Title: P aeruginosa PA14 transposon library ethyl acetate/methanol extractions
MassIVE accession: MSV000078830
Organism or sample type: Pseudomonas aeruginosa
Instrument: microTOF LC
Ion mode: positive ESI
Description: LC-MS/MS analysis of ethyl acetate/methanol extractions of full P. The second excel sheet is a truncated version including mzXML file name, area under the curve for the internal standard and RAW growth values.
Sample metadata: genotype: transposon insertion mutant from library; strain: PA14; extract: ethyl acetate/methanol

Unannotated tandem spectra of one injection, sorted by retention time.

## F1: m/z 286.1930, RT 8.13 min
**over 25%** 175.066 186.060 188.075
**5 to 25%** 132.049 133.084 146.062 147.073 156.080 172.081 174.062 176.072 189.074 214.093 243.135 284.331

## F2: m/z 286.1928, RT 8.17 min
**over 25%** 175.067 186.060 286.189
**5 to 25%** 104.052 116.056 146.061 147.067 158.061 172.080 184.074 187.029 189.092 200.080 242.201 284.342

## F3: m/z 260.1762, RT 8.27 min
**over 25%** 146.060 147.074 172.089 175.065
**5 to 25%** 159.072 176.076 187.055 189.083 199.099 216.103 255.227

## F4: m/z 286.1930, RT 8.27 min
**over 25%** 175.064 186.057 188.074
**5 to 25%** 147.073 158.069 174.053 202.096 228.138 229.140 244.179 284.213 284.327

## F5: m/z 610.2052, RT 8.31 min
**over 25%** 239.093 285.012 286.014 299.066 355.072 356.075
**5 to 25%** 122.099 149.050 167.064 221.092 240.097 250.968 267.004 281.055 283.031 295.102 300.072 305.206 313.107 344.973 357.070 359.031 371.106 400.983 419.006 421.005 489.104 529.809

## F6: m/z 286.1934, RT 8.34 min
**over 25%** 147.062 159.071 175.062 186.059 187.056 188.068 284.325
**5 to 25%** 118.068 133.045 168.069 172.067 184.067 184.127 198.091 223.195 272.198

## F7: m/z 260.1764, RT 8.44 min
**over 25%** 175.065 188.069
**5 to 25%** 104.057 130.070 146.063 147.064 148.070 159.069 170.075 176.067 177.070 186.052 189.087 200.107 203.105 244.097 244.167 258.156

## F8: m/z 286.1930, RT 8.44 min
**over 25%** 175.066 176.067 186.058 188.073 189.076
**5 to 25%** 145.053 146.065 147.063 158.063 159.073 162.051 170.050 171.066 173.089 174.055 182.092 187.059 198.091 199.060 200.105 202.091 213.076 217.105 226.214 230.113 240.160 284.336

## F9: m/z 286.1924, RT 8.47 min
**over 25%** 159.069 172.076 175.066 176.073 186.059 187.061 188.072
**5 to 25%** 106.070 114.086 130.063 146.061 147.071 160.078 162.055 174.064 184.082 185.098 198.091 199.080 200.071 202.092 212.110 214.096 215.100 240.240 276.877 284.201 284.343

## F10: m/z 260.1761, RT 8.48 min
**over 25%** 175.066
**5 to 25%** 146.067 147.073 150.133 160.110 176.071 177.079 184.093 186.061 187.054 188.075 200.070 201.099 212.110 228.146 242.121 246.134 258.153
**up to 5%** 133.061 204.102 218.102

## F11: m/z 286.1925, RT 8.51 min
**over 25%** 175.068 186.059 187.054
**5 to 25%** 130.068 142.075 146.061 147.066 156.087 157.084 159.068 160.078 174.056 176.070 184.076 188.076 189.083 198.089 200.070 201.081 202.084 203.093 214.092 216.074 229.110 233.910 242.141 258.126 284.330

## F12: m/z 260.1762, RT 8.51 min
**over 25%** 147.073 159.070 175.066 189.075
**5 to 25%** 146.076 162.052 176.076 184.085 186.088 188.067 201.081 258.153

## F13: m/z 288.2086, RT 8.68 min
**over 25%** 175.064 186.058 286.181
**5 to 25%** 122.078 147.087 177.062 187.067 189.082 200.075 201.090 202.107 233.189 258.179
